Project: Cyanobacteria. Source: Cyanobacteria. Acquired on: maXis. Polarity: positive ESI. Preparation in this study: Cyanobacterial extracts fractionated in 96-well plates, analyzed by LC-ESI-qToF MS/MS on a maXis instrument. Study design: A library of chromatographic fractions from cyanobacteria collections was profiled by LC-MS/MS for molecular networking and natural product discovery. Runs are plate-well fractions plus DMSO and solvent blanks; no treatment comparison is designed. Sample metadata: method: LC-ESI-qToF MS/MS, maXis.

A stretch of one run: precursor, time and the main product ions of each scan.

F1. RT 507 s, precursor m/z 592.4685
142.9379 13
164.9226 9
174.1314 12
300.0863 11
311.1473 10
338.2508 9
522.4468 50
523.4528 21
528.4348 9
550.4194 9
553.4504 18
589.4425 84
590.4420 35
592.4653 100

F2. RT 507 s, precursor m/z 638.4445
214.1557 6
319.2528 7
362.9275 8
371.2608 6
570.4493 100
571.4522 67
571.5327 10
572.4535 12
574.4055 6
593.4417 7
599.4195 7
634.7469 6
635.4482 11
636.4720 10

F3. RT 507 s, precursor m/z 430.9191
90.9732 9
135.0789 9
158.9611 10
184.8821 7
194.9974 7
226.9512 100
228.9643 8
253.2604 8
265.1381 6
292.9304 10
294.9368 6
370.3219 7
397.3718 8
410.3991 11

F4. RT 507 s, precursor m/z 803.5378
226.9496 24
495.2896 13
497.3065 11
498.8967 11
510.6211 12
522.6117 13
570.4467 14
759.5397 14
799.5153 35
800.5275 18
800.6059 13
801.0120 12
801.5220 12
803.5295 100

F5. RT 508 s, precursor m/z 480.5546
109.1037 10
206.0530 10
208.2071 11
227.0228 11
227.0828 9
251.2561 9
295.9049 11
435.3422 9
441.2976 13
443.2892 9
477.3803 11
478.2125 9
478.3518 10
480.5498 100

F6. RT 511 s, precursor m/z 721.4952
125.1326 38
199.1353 39
244.9394 42
467.2656 46
521.3041 46
549.3741 42
614.3395 46
685.4413 61
706.4774 44
719.4891 100
719.5370 79
719.8120 56
719.9356 38
719.9908 53

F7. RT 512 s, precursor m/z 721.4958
119.0827 5
145.0458 5
226.9565 8
257.2177 5
317.8994 4
441.2443 11
467.2621 12
521.3036 7
717.5140 5
718.6031 5
718.8187 5
719.4943 14
719.5513 6
721.4872 100

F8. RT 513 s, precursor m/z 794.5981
92.0432 16
201.0780 16
226.9537 23
335.2516 18
381.1200 17
497.3043 18
519.2894 100
520.2955 24
538.3862 78
539.3932 18
723.4854 17
791.5175 50
792.5255 44
794.5908 94

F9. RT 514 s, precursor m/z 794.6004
151.1173 22
237.2629 20
430.3565 19
519.2906 100
520.2968 44
537.4638 19
538.3834 30
590.8542 20
722.4944 33
725.4909 21
726.4903 32
791.5227 62
792.5262 19
794.5897 67

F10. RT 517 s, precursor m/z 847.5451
142.9393 9
182.1937 9
226.9513 17
227.1398 9
543.2921 26
545.3115 13
546.3070 9
783.5801 10
843.6989 11
844.5587 29
845.5695 10
845.6247 9
845.6913 13
847.5347 100

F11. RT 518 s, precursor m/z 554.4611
125.0981 21
142.9379 60
189.1618 36
264.2604 21
278.2811 22
279.1921 100
296.2942 18
511.2815 24
512.2872 38
534.4911 18
551.4605 24
551.6334 17
552.4492 28
554.4537 44

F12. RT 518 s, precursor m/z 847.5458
226.9512 30
362.9233 20
436.8672 26
543.2928 88
544.2977 27
545.3030 100
546.3090 27
573.1106 22
583.5037 20
714.8074 18
844.5722 47
845.0721 36
845.1362 22
845.5820 45

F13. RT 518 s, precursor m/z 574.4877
163.1454 49
205.1196 56
210.9238 50
247.2339 49
286.1870 50
307.1641 60
310.2765 56
372.2542 60
406.3604 49
437.3414 47
540.3511 48
556.4752 59
571.4529 60
572.4585 100

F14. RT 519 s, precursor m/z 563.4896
193.0150 10
265.2252 11
362.9190 22
411.3902 13
430.9188 14
437.3373 10
466.2275 12
524.5118 12
548.4686 13
560.3976 19
560.4709 18
560.5698 14
561.4755 13
563.4825 100

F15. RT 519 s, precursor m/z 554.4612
55.9413 15
142.9371 43
207.1716 17
278.2900 54
279.1929 100
280.1948 25
374.9818 14
511.2769 22
534.4797 31
551.3389 17
551.6314 22
552.2413 15
552.4284 27
554.4543 78

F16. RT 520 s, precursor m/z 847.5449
103.0408 14
219.0893 17
243.0823 14
353.1894 14
523.3113 28
543.2918 66
544.2943 36
545.3033 100
546.3074 23
808.0341 16
844.5751 50
845.0720 48
845.5323 17
845.6052 20

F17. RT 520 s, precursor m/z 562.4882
158.9614 70
160.0764 39
180.0748 39
226.9471 50
280.1906 28
294.9434 29
362.9297 34
457.4594 35
495.4609 29
523.2867 34
559.4944 33
559.6798 29
560.3697 44
560.4657 100

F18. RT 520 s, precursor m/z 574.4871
197.1823 6
230.9319 7
292.2269 7
336.9267 6
359.3654 6
372.3351 7
436.0024 7
503.3741 5
504.4431 14
555.4970 5
571.4394 11
572.4160 8
572.4620 6
574.4792 100

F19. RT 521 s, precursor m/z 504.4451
133.0990 53
184.8900 80
216.9235 41
256.3004 42
266.2896 42
284.3316 45
382.4107 44
422.9646 51
501.3531 86
502.3810 100
502.4002 50
502.4160 49
502.4590 44
502.7491 56

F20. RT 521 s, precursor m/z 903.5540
226.9487 5
521.2380 3
579.3134 4
619.2966 6
620.3024 3
661.3014 3
662.3064 4
835.5547 100
836.5591 47
837.5630 11
838.5616 5
857.5357 8
858.5437 11
903.5565 6

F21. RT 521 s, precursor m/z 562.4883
189.1608 32
273.2594 36
280.1856 37
349.3625 32
351.2250 38
362.9257 100
483.7082 32
519.4698 32
522.9095 34
525.8354 31
546.4438 35
546.8393 31
559.7699 32
560.4566 75

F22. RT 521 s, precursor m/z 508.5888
122.0922 4
142.9375 6
210.1127 4
262.2617 4
266.2347 4
271.3132 4
442.3219 6
454.2897 4
488.4585 4
504.4291 4
505.4437 8
506.4529 8
506.5744 5
508.5833 100

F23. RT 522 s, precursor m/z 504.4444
95.0830 8
123.1104 6
131.0817 6
345.2823 7
376.3404 6
388.8640 6
441.3136 6
472.4632 6
501.3336 7
502.2826 9
502.3871 7
502.4630 6
502.5114 11
504.4373 100

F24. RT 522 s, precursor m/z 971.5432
226.9497 11
313.2782 5
362.9194 9
525.3746 6
529.3511 6
835.4142 6
835.5530 100
836.5541 40
836.6630 6
837.5587 16
838.5613 6
838.8438 5
925.5143 8
969.5840 5

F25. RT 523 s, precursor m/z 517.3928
225.1853 19
226.9496 36
239.1317 36
242.8971 19
242.9251 21
258.2192 19
279.1907 97
287.1579 21
336.7736 25
410.7621 25
496.4790 35
514.5043 25
515.3560 100
515.3878 33

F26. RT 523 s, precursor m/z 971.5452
216.1768 5
226.9474 8
320.8694 5
439.3881 5
439.5007 8
475.4398 5
643.4969 5
835.4370 5
835.5565 100
836.5590 51
837.5701 19
838.5574 9
858.5428 5
968.6718 5

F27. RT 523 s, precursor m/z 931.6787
213.0744 7
226.9509 8
250.1847 8
267.1252 7
337.1317 7
362.9234 8
462.2400 7
507.5225 7
519.3472 6
797.5137 10
835.5657 7
929.5858 7
929.6075 8
931.6669 100

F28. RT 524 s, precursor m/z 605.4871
121.0651 8
142.9369 11
164.9188 10
177.1225 8
215.0545 9
313.2698 11
314.2816 13
354.2265 9
408.2890 8
587.4562 11
588.4755 9
602.4733 14
603.4119 20
603.4595 100

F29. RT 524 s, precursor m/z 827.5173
313.2719 16
317.1968 9
367.0616 7
535.3033 7
553.3833 9
762.5446 26
763.5526 11
791.5254 100
791.9005 8
792.5281 25
793.5336 16
794.5499 10
824.5254 11
825.6912 14

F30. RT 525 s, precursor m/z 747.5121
152.0410 11
193.0815 10
227.1906 11
233.1147 11
315.1265 12
344.1252 11
467.2697 17
493.2808 12
494.5605 17
509.4563 14
554.4915 10
572.4794 11
745.4996 21
747.5048 100

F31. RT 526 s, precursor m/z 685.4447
111.1211 5
164.9272 5
210.1528 3
230.0857 4
288.1129 4
293.1379 3
409.2277 4
547.4623 3
618.4262 4
649.4168 4
664.4091 4
682.5469 4
683.4960 7
685.4357 100

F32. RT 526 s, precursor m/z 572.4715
148.1155 9
185.1336 9
288.1973 11
296.1682 8
351.1946 9
528.4896 8
552.4549 10
562.8577 9
569.4613 10
569.6777 8
570.3837 11
570.4482 30
570.7262 12
572.4633 100

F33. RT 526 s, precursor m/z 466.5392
135.0556 79
158.9627 100
242.2831 90
243.9433 94
264.9304 77
300.2824 67
379.8615 88
449.2085 77
464.3916 56
464.5144 85
464.8276 81

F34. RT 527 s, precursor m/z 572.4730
102.0733 3
126.9447 4
194.1922 3
266.2540 3
315.2751 3
332.2523 3
440.1434 3
530.5374 3
551.9940 3
569.3809 7
570.4453 14
570.7036 3
570.8566 3
572.4663 100

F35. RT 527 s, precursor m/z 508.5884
142.9411 20
208.2045 65
209.2058 21
230.0784 34
236.2386 25
270.3107 21
382.2357 26
390.4510 29
462.4709 23
490.4598 100
491.4681 24
492.4829 25
505.3455 26
505.3858 29

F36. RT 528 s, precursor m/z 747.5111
137.1338 4
469.2805 18
493.2689 5
519.2870 12
519.3447 5
520.2960 4
522.5906 4
608.4755 4
743.5234 4
744.5505 5
744.8280 6
745.4704 5
745.5769 10
747.5037 100

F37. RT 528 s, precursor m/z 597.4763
152.0289 46
226.9496 75
227.9143 61
283.2909 48
319.1282 45
446.3870 51
491.4339 45
530.4476 81
555.4539 68
557.3273 100
594.5032 44
595.3691 57
595.4832 68
595.7993 45

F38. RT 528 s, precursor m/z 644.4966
164.9181 52
189.1689 40
279.1935 53
419.2970 43
464.2532 43
559.3947 57
573.4633 100
574.4620 53
580.4813 86
584.4676 48
641.4773 89
641.9577 44
642.4786 59
642.5523 70

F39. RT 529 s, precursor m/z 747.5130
211.2032 1
285.2401 1
469.2765 9
470.2781 3
471.2826 1
519.2896 5
520.2959 1
521.2910 1
747.5030 100

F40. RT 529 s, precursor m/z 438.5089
173.0193 2
211.8961 2
214.2524 2
236.0257 2
242.2792 5
301.1709 3
370.1341 1
400.3484 2
403.3961 1
435.3460 2
436.3138 2
436.3451 2
438.5024 100

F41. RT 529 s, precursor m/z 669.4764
205.0882 8
226.9715 7
392.2123 9
417.2774 7
529.0433 7
602.5314 7
658.3293 7
665.9796 7
666.5997 14
666.7126 10
667.4893 13
667.5464 14
667.9623 7
669.4683 100

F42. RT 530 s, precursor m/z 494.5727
200.1754 2
222.9742 2
242.2861 4
243.2907 2
250.1559 2
267.1181 3
270.3172 3
354.3681 2
422.3666 2
423.3817 2
453.7415 2
478.7994 2
492.5480 2
494.5656 100

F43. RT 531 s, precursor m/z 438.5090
177.0506 98
186.2237 60
226.9564 62
234.1579 65
271.3145 88
280.3082 100
351.3771 63
405.4182 55
406.4036 53
422.4388 45
423.4333 52
424.4389 70

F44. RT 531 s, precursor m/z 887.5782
548.2402 15
549.2458 17
559.2298 10
575.2689 11
591.2610 13
608.2582 15
609.2656 50
610.2726 19
611.2736 10
747.5013 52
748.5024 41
749.5043 14
750.5087 16
885.5480 100

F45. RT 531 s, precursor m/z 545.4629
123.1145 52
147.1132 66
193.0868 58
257.2282 83
307.1129 62
318.2323 52
346.2845 58
364.1575 62
417.3382 62
459.4319 59
531.4629 65
542.4293 81
543.3826 97
543.4485 100

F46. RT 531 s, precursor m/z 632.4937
169.0421 10
208.2038 9
234.1841 19
235.1841 11
396.3916 9
403.7284 11
421.3013 12
561.4509 9
618.5285 9
629.4659 26
629.5562 16
630.4949 17
630.5561 18
632.4849 100

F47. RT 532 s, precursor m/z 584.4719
148.0841 5
276.2765 5
280.2086 4
318.2328 6
537.8422 5
560.4006 5
561.7206 5
562.5228 6
580.7684 5
581.4175 10
581.4729 33
581.6464 6
582.4738 23
584.4642 100

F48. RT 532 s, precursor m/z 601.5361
109.1036 2
164.9308 2
185.1391 2
190.1172 2
305.1758 3
504.2766 2
536.4601 3
536.4998 3
591.9238 2
598.4478 2
598.4776 2
598.5119 4
599.3791 3
601.5272 100

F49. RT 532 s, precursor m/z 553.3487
151.1467 7
247.2466 7
264.2280 8
338.3385 7
441.2137 17
497.2789 100
498.2782 29
499.2815 8
511.2910 12
534.5331 7
550.4460 7
550.6250 22
551.4781 9
551.5247 11

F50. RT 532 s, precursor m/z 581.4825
142.9335 15
164.9273 8
221.1357 8
236.1268 7
274.1910 9
279.1568 8
309.2853 15
315.7275 8
324.3203 8
335.2556 8
488.3633 8
579.3289 8
579.4555 18
581.4741 100

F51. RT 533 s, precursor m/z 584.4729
239.1243 18
244.9922 19
266.2604 18
279.2034 18
283.3157 21
310.2662 18
313.2757 41
380.3003 18
380.3702 18
550.3398 19
553.8659 18
566.4856 18
581.4739 100
582.4744 94

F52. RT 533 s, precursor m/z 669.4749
115.1069 44
167.0891 40
182.0406 39
196.0995 41
255.1579 40
279.2001 38
284.0700 40
384.2189 40
391.2080 41
414.3557 39
446.3197 49
476.3363 60
600.4429 67
666.4786 100

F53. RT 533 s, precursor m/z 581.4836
142.9361 57
170.1881 38
200.1589 48
292.2766 38
332.2523 38
341.3619 52
467.5266 37
547.5184 54
548.5242 64
557.0134 37
577.3665 40
579.4048 63
579.4489 44
579.5349 100

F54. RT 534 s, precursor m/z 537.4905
142.9356 10
263.2550 6
264.2705 6
277.1353 7
285.3360 7
299.3177 13
484.4435 8
491.4426 6
520.4517 7
534.5654 8
535.3802 12
535.4557 7
535.5518 6
537.4839 100

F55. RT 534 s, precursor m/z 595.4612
164.9209 10
171.0598 18
191.1505 8
340.3646 7
465.4503 7
494.3723 8
497.2766 15
532.3588 6
553.4547 10
556.4686 11
579.3624 8
592.6553 7
593.4720 9
595.4548 100

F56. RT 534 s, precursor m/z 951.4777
279.1914 11
384.2033 12
430.9239 14
503.2412 20
519.3021 16
539.3527 12
747.5074 100
748.5046 38
749.5016 24
750.5148 13
769.4914 32
803.5263 15
905.4613 27
949.5592 15

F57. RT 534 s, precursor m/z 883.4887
469.2770 27
520.2862 7
549.2497 14
591.2553 8
608.2608 10
609.2714 13
610.2735 9
747.5004 100
748.5002 39
749.5012 19
879.5955 9
880.5967 9
880.6454 9
881.6081 7

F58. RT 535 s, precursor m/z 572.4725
248.1800 43
249.1813 36
316.2192 45
318.2363 40
321.2543 40
367.3363 38
395.3823 38
427.2982 50
557.4784 57
559.4868 37
569.3624 71
570.4529 100
570.5073 62
570.8494 37

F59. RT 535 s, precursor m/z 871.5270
497.3087 20
498.3163 7
537.2850 4
793.4875 5
803.5264 100
804.5317 45
805.5416 17
806.5427 8
825.5059 4
827.4934 5
867.5859 4
869.5886 5
869.6385 6
871.5219 4

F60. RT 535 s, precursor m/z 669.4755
47.9127 47
313.1793 47
314.2756 54
335.1208 48
339.8374 49
387.1855 64
388.1888 48
482.8851 58
507.4162 48
536.4686 75
601.4332 78
601.5251 58
620.3324 53
667.4962 100
